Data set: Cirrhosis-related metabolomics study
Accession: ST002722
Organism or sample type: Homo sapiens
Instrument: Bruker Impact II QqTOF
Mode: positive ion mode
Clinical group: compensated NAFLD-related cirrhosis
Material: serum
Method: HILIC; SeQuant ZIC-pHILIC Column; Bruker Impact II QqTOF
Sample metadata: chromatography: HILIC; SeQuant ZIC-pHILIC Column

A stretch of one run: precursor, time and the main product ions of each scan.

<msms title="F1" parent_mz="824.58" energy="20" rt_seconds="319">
<mz_array>73.07 85.07 87.05 87.08 89.06 101.06 101.10 103.08 117.10 131.11 133.09 145.13 147.11 159.14 161.12 177.12 191.13 205.15 301.13 496.35 522.36 524.37 821.59 824.57</mz_array>
<intensity_array>18 18 20 26 100 26 25 57 22 13 87 22 47 16 13 19 24 19 17 13 16 21 17 17</intensity_array>
</msms>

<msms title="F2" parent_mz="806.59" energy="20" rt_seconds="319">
<mz_array>73.03 73.07 85.07 87.05 87.09 89.06 101.06 101.10 103.08 115.12 117.10 129.10 131.11 133.09 145.13 147.11 159.14 161.12 177.12 184.08 191.13 205.15 249.18 301.13 804.58 806.58 806.96</mz_array>
<intensity_array>9 10 9 18 17 69 14 14 37 15 9 13 8 55 9 39 10 12 18 80 21 12 9 12 12 100 8</intensity_array>
</msms>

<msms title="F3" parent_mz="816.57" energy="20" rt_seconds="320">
<mz_array>87.05 87.08 89.06 101.06 101.10 103.08 117.10 129.10 131.11 133.09 145.13 147.11 153.07 159.14 177.12 191.13 205.15 496.35 520.35 813.63</mz_array>
<intensity_array>22 26 100 22 24 54 23 13 12 83 15 39 24 16 26 22 16 25 34 18</intensity_array>
</msms>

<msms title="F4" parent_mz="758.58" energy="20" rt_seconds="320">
<mz_array>87.08 89.06 101.06 103.08 117.10 129.10 131.11 133.09 145.13 147.11 159.14 161.12 177.12 184.08 185.08 191.13 205.15 755.87 756.20 756.56 758.20 758.58 758.97</mz_array>
<intensity_array>1 7 1 4 2 2 2 8 3 4 2 1 4 68 4 4 2 2 2 6 3 100 1</intensity_array>
</msms>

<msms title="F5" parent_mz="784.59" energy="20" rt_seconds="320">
<mz_array>73.07 87.05 87.08 89.06 99.08 101.06 101.10 103.08 115.12 117.10 129.10 131.11 133.09 145.13 147.11 159.14 177.12 184.08 185.08 191.13 205.15 235.16 781.57 782.06 782.39 782.58 784.60 784.89</mz_array>
<intensity_array>3 4 7 25 3 7 4 15 4 3 4 4 17 4 11 4 8 100 6 7 5 3 3 3 3 74 58 3</intensity_array>
</msms>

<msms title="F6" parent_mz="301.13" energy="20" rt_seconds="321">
<mz_array>255.12 299.15 301.12</mz_array>
<intensity_array>100 42 60</intensity_array>
</msms>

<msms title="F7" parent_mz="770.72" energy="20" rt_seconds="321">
<mz_array>87.05 87.08 89.06 101.06 101.10 103.08 115.12 117.09 129.10 131.11 133.09 145.13 147.11 159.14 161.12 177.12 184.08 191.13 205.15 768.05 768.56 768.59 770.37 770.55 770.88</mz_array>
<intensity_array>20 15 100 14 14 33 17 18 19 9 57 12 37 9 12 29 23 25 13 10 9 14 8 12 8</intensity_array>
</msms>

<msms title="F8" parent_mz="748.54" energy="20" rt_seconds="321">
<mz_array>73.03 85.07 87.05 87.09 89.06 101.06 101.10 103.08 115.12 117.10 129.10 131.11 133.09 145.13 147.11 159.14 161.12 177.12 184.08 191.13 205.15 235.16 301.13 746.57 748.34 748.53 748.70</mz_array>
<intensity_array>12 11 28 15 100 15 18 46 11 12 11 11 75 19 39 12 10 28 10 22 12 12 57 8 8 15 8</intensity_array>
</msms>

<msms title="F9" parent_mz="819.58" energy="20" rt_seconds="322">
<mz_array>73.03 73.07 85.07 87.05 87.08 89.06 101.06 101.10 103.08 115.12 117.10 129.10 131.11 133.09 145.13 147.11 159.14 177.12 191.13 205.15 235.16 301.12 520.35 521.35 522.37</mz_array>
<intensity_array>15 12 12 15 14 100 16 24 49 14 15 12 11 69 16 45 11 27 34 17 10 10 33 9 17</intensity_array>
</msms>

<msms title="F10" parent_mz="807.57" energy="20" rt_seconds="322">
<mz_array>87.05 87.08 89.06 99.09 101.06 101.10 103.08 115.12 117.10 129.10 133.09 145.13 147.11 159.14 161.12 177.12 184.08 185.08 191.13 205.15 235.16 301.13 496.34 804.57 807.58</mz_array>
<intensity_array>13 14 77 7 14 10 35 9 9 12 58 10 35 8 10 18 100 8 24 8 8 16 9 8 49</intensity_array>
</msms>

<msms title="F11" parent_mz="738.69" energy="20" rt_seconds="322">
<mz_array>73.03 85.07 87.05 87.08 89.06 99.08 101.06 101.10 103.08 115.12 117.10 129.10 133.09 134.09 145.13 147.11 159.15 177.12 191.13 205.15 235.16 736.36 736.52 738.53 738.69 738.86</mz_array>
<intensity_array>7 8 11 19 100 8 22 12 55 9 21 9 74 8 12 35 9 33 20 10 7 9 12 11 7 9</intensity_array>
</msms>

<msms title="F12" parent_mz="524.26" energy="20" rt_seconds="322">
<mz_array>86.10 104.11 105.11 141.02 184.08 185.08 258.12 285.19 286.19 287.21 288.21 331.20 332.20 339.30 461.23 462.23 463.24 464.24 504.35 506.37 521.35 522.36 524.26 524.38</mz_array>
<intensity_array>5 82 7 2 95 9 2 9 2 12 4 11 3 2 10 3 36 7 5 4 12 100 2 95</intensity_array>
</msms>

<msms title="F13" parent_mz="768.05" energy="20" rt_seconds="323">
<mz_array>73.03 73.07 83.09 85.07 87.05 87.08 89.06 101.06 101.10 103.08 115.12 117.10 129.10 131.11 133.09 145.13 147.11 159.14 161.12 177.12 184.08 191.13 205.15 765.54 765.95 767.88</mz_array>
<intensity_array>9 10 7 9 14 19 100 18 11 50 12 15 15 14 83 14 35 11 12 27 20 26 10 10 8 15</intensity_array>
</msms>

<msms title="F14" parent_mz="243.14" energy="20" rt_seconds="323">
<mz_array>69.07 83.06 84.05 97.07 99.09 101.08 114.10 129.07 130.06 131.06 147.08</mz_array>
<intensity_array>15 3 32 7 3 10 11 20 100 6 24</intensity_array>
</msms>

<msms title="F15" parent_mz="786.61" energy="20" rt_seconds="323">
<mz_array>85.07 87.05 87.08 89.06 101.06 101.10 103.08 115.12 117.10 129.10 131.11 133.09 145.13 147.11 159.14 161.12 177.12 184.08 185.08 191.13 205.15 235.16 783.58 784.59 784.73 784.89 785.06 786.61</mz_array>
<intensity_array>3 8 6 31 7 5 19 4 5 4 3 23 4 18 6 4 10 100 8 9 4 4 18 85 3 3 3 81</intensity_array>
</msms>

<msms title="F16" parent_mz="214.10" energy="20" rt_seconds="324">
<mz_array>89.06 121.09 136.08 137.08 151.11</mz_array>
<intensity_array>11 26 80 12 100</intensity_array>
</msms>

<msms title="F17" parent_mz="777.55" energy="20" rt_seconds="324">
<mz_array>73.03 73.07 85.07 87.05 87.08 89.06 99.09 101.06 101.10 103.08 115.12 117.10 129.10 131.11 133.09 145.13 147.11 159.14 161.12 177.12 184.08 191.13 205.15 235.16 775.55 777.55 777.71 777.88</mz_array>
<intensity_array>11 11 9 15 18 100 11 16 19 48 13 16 9 10 84 16 45 21 14 30 53 25 10 9 11 14 10 10</intensity_array>
</msms>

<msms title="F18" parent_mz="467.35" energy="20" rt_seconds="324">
<mz_array>104.11 184.08 339.27 414.31 415.31 432.32 433.32 450.33</mz_array>
<intensity_array>43 56 11 100 32 53 14 34</intensity_array>
</msms>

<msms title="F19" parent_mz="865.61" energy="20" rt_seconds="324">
<mz_array>73.03 87.05 87.09 89.06 101.06 101.10 103.08 115.12 117.10 129.10 131.11 133.09 147.11 159.14 161.12 177.12 191.13 865.21 865.41 865.81</mz_array>
<intensity_array>12 16 27 100 18 17 48 15 30 13 13 78 32 22 14 28 30 24 16 13</intensity_array>
</msms>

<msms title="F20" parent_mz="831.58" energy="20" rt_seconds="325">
<mz_array>73.07 87.05 87.08 89.06 99.08 101.06 101.10 103.08 115.12 117.10 129.10 131.11 133.09 134.09 145.13 147.11 159.15 173.12 177.12 184.08 191.13 205.15 235.16 301.12 831.58</mz_array>
<intensity_array>14 24 13 100 11 19 16 52 12 19 15 13 78 12 16 44 16 10 21 21 29 18 13 11 10</intensity_array>
</msms>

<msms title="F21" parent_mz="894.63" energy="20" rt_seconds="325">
<mz_array>87.05 87.08 89.06 103.08 115.12 117.10 131.11 133.09 145.13 147.11 159.14 177.12 191.13 235.16 450.33 894.62 894.83</mz_array>
<intensity_array>15 21 100 45 16 19 17 82 19 44 17 19 18 15 32 20 21</intensity_array>
</msms>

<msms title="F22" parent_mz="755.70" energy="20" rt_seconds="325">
<mz_array>87.05 87.08 89.06 101.06 101.10 103.08 115.12 117.10 133.09 145.13 147.11 159.14 177.12 184.08 185.08 191.13 205.15 753.37 753.53 755.54 755.70 756.03</mz_array>
<intensity_array>4 3 19 3 3 10 3 4 18 3 8 3 6 100 3 7 3 2 2 3 2 2</intensity_array>
</msms>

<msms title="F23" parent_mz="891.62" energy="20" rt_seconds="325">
<mz_array>73.03 73.07 87.05 87.08 89.06 101.10 103.08 115.12 129.10 131.11 133.09 145.13 147.11 177.12 191.13 889.03 891.63</mz_array>
<intensity_array>21 22 31 33 100 28 84 18 24 28 67 20 39 25 38 21 18</intensity_array>
</msms>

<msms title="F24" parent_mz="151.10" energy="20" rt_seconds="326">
<mz_array>86.06 92.06 108.05 110.07 136.04</mz_array>
<intensity_array>35 46 78 40 100</intensity_array>
</msms>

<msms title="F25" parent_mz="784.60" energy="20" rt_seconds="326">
<mz_array>87.05 87.09 89.06 101.06 101.10 103.08 115.12 117.10 129.10 131.11 133.09 145.13 147.11 159.14 177.12 184.08 185.08 191.13 205.15 782.22 782.58 782.72 782.87 783.04 783.06 784.59 784.72 784.89</mz_array>
<intensity_array>3 3 14 3 2 10 2 2 3 3 17 3 9 4 7 100 6 7 2 2 67 2 3 3 3 62 2 2</intensity_array>
</msms>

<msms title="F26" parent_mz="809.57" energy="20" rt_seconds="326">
<mz_array>73.07 87.05 87.08 89.06 101.06 101.10 103.08 115.12 117.09 129.10 131.11 133.09 143.11 145.13 147.11 161.12 177.12 184.08 185.08 191.13 205.15 235.16 249.18 496.35 806.58 807.58 809.60 809.74</mz_array>
<intensity_array>7 8 11 48 14 11 34 8 8 7 7 48 7 9 17 6 21 100 9 14 8 6 6 13 43 38 34 7</intensity_array>
</msms>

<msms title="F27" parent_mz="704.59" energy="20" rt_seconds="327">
<mz_array>85.07 87.05 89.06 101.06 101.10 103.08 115.12 129.10 131.11 133.09 145.13 147.11 159.14 177.12 184.08 185.08 191.13 205.15 235.16 701.57 702.57 704.50 704.59</mz_array>
<intensity_array>4 5 33 4 4 14 3 3 4 24 3 12 4 6 100 8 6 3 4 4 5 4 24</intensity_array>
</msms>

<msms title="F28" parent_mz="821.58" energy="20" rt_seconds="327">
<mz_array>73.07 85.07 87.05 87.08 89.06 99.09 101.06 101.10 103.08 115.12 117.10 129.10 131.11 133.09 145.13 147.11 159.14 161.12 177.12 191.13 205.15 235.16 520.35 522.36 524.38 818.78 821.38 821.58</mz_array>
<intensity_array>11 13 23 14 89 14 20 19 70 22 15 27 16 100 21 48 17 18 35 30 15 17 29 21 11 12 15 19</intensity_array>
</msms>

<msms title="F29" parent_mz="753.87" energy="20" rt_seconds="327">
<mz_array>73.03 73.07 85.07 87.05 87.08 89.06 101.06 101.10 103.08 115.12 117.10 129.10 131.08 131.11 133.09 145.13 147.11 159.14 161.12 177.12 184.08 191.13 205.15 235.16 249.17 301.13 751.53 753.54</mz_array>
<intensity_array>5 6 3 6 9 47 7 7 24 5 8 8 4 5 36 5 14 8 5 15 100 17 8 4 5 5 4 5</intensity_array>
</msms>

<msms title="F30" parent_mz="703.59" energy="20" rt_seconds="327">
<mz_array>73.03 73.07 85.07 87.05 87.08 89.06 101.06 101.10 103.08 115.12 131.11 133.09 145.13 147.11 177.12 184.08 185.08 191.14 205.15 235.16 701.57 703.58</mz_array>
<intensity_array>2 3 3 4 4 23 3 3 13 2 3 18 3 12 6 100 6 5 3 2 14 46</intensity_array>
</msms>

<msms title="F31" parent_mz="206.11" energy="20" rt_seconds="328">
<mz_array>87.05 97.07 111.05 125.07 153.06</mz_array>
<intensity_array>64 74 48 100 38</intensity_array>
</msms>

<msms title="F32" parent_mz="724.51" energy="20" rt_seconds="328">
<mz_array>85.07 87.05 87.08 89.06 101.06 101.10 103.08 115.12 117.10 129.10 131.11 133.09 145.13 147.11 159.14 161.12 177.12 184.08 189.15 191.13 205.15 724.18 724.52</mz_array>
<intensity_array>9 26 13 100 12 14 50 14 8 14 8 77 8 32 9 14 36 13 8 35 16 8 13</intensity_array>
</msms>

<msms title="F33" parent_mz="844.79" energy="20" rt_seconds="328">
<mz_array>73.07 87.05 87.09 89.06 101.06 101.10 103.08 115.12 117.10 129.10 131.11 133.09 145.13 147.11 159.14 161.12 173.12 177.12 191.13 205.15 249.18 496.36 841.99 842.60 844.39 844.59 844.80</mz_array>
<intensity_array>21 17 28 100 18 20 50 22 19 14 21 75 17 65 18 16 12 39 36 14 12 11 16 16 11 17 12</intensity_array>
</msms>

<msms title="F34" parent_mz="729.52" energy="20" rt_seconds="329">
<mz_array>73.03 73.07 85.07 87.05 87.08 89.06 101.06 101.10 103.08 115.12 117.10 129.10 133.09 145.13 147.11 177.12 184.08 191.13 205.15 235.16 249.18 279.19 337.23 729.19 729.60</mz_array>
<intensity_array>10 10 8 14 17 100 13 17 39 8 9 9 67 14 38 21 87 26 6 10 6 6 8 10 25</intensity_array>
</msms>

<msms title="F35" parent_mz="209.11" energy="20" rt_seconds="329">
<mz_array>87.05</mz_array>
<intensity_array>100</intensity_array>
</msms>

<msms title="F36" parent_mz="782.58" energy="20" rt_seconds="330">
<mz_array>87.05 87.08 89.06 99.09 101.06 101.10 103.08 115.12 117.10 129.10 131.11 133.09 145.13 147.11 159.14 161.12 177.12 184.08 185.08 191.13 205.15 235.16 780.06 780.56 780.74 782.38 782.58 782.89</mz_array>
<intensity_array>3 3 17 2 5 3 9 2 4 2 2 17 4 8 3 3 6 100 6 5 3 2 2 9 2 3 87 2</intensity_array>
</msms>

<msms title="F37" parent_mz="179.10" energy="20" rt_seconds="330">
<mz_array>105.04</mz_array>
<intensity_array>100</intensity_array>
</msms>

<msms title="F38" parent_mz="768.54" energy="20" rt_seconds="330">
<mz_array>73.07 85.07 87.05 87.08 89.06 101.06 101.10 103.08 115.12 117.10 129.10 131.11 133.09 145.13 147.11 159.14 161.12 177.12 184.08 191.13 205.15 249.18 293.20 765.70 766.59 768.21 768.55 768.60</mz_array>
<intensity_array>10 10 18 14 100 19 12 46 10 15 10 11 79 11 41 10 10 32 43 32 16 12 9 10 18 8 10 22</intensity_array>
</msms>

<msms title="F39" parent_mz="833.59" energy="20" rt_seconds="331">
<mz_array>73.03 73.07 85.07 87.05 87.08 89.06 101.06 101.10 103.08 115.12 117.10 129.10 131.11 133.09 145.13 147.11 159.14 161.12 177.12 184.08 191.13 520.35 830.58 831.58 833.20 833.39 833.59 833.77</mz_array>
<intensity_array>14 18 11 13 16 100 21 18 43 14 18 25 29 84 18 40 14 14 39 36 35 12 11 18 11 18 18 11</intensity_array>
</msms>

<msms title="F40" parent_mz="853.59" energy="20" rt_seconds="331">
<mz_array>73.03 73.07 85.07 87.05 89.06 101.06 101.10 103.08 115.12 117.10 129.10 131.11 133.09 145.13 147.11 159.14 161.12 177.12 191.13 205.15 235.16 496.35 850.59 850.61 853.21 853.41 853.60 853.80</mz_array>
<intensity_array>15 16 16 20 100 27 21 55 17 20 14 22 83 20 47 22 15 28 31 20 14 24 14 15 14 15 28 18</intensity_array>
</msms>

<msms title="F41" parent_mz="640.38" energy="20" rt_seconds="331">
<mz_array>89.06 103.08 133.09 255.22 429.31 449.26 623.35 624.36 625.36</mz_array>
<intensity_array>17 14 11 10 9 18 100 51 9</intensity_array>
</msms>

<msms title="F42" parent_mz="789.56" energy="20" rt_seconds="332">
<mz_array>87.05 87.08 89.06 99.08 101.06 101.10 103.08 115.12 117.10 129.10 131.11 133.09 145.13 147.11 159.14 161.12 177.12 184.08 185.08 191.13 205.15 235.16 786.61 787.61 789.56 789.62 789.71 789.90</mz_array>
<intensity_array>11 10 60 8 14 11 30 8 9 10 9 58 13 30 7 9 20 100 9 17 7 9 91 94 11 10 9 8</intensity_array>
</msms>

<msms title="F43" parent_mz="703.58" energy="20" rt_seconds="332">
<mz_array>89.06 103.08 133.09 147.11 184.08 185.08 701.57 703.59</mz_array>
<intensity_array>4 2 4 2 100 6 11 48</intensity_array>
</msms>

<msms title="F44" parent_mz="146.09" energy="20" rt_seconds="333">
<mz_array>69.04 84.08 86.06 87.05 87.07 104.08 146.09</mz_array>
<intensity_array>5 8 100 10 4 3 3</intensity_array>
</msms>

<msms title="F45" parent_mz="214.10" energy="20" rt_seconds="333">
<mz_array>108.09 121.09 122.10 136.08 137.08 150.10 151.10 152.11</mz_array>
<intensity_array>4 15 7 75 7 10 100 11</intensity_array>
</msms>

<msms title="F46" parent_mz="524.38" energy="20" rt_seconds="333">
<mz_array>86.10 104.11 105.11 184.08 185.08 504.35 506.37 521.35 522.36 524.38</mz_array>
<intensity_array>3 56 4 100 7 2 4 2 52 78</intensity_array>
</msms>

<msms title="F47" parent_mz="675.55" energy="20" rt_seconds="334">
<mz_array>89.06 103.08 133.09 147.11 184.08 185.08 191.13 673.54 675.55</mz_array>
<intensity_array>10 4 7 2 100 5 2 5 50</intensity_array>
</msms>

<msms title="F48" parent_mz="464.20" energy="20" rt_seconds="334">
<mz_array>104.11 184.08 203.08 251.14 288.17 289.17 409.16 414.31 464.20</mz_array>
<intensity_array>5 10 24 5 100 16 5 8 83</intensity_array>
</msms>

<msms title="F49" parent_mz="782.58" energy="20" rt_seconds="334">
<mz_array>73.03 87.05 87.08 89.06 101.06 101.10 103.08 115.12 117.10 129.10 133.09 145.13 147.11 159.14 161.12 177.12 184.08 185.08 191.13 205.15 496.35 520.35 521.36 522.37 780.39 780.56 782.58 782.72</mz_array>
<intensity_array>3 4 5 25 5 3 15 3 4 4 18 4 10 4 4 8 100 4 8 3 5 9 3 5 4 9 81 3</intensity_array>
</msms>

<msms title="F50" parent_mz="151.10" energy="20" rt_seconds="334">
<mz_array>86.06 92.05 108.05 110.07 136.08</mz_array>
<intensity_array>62 45 50 49 100</intensity_array>
</msms>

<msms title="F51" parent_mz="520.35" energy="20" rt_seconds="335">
<mz_array>86.10 104.11 105.11 184.08 185.08 502.34 520.35</mz_array>
<intensity_array>2 52 2 100 4 3 52</intensity_array>
</msms>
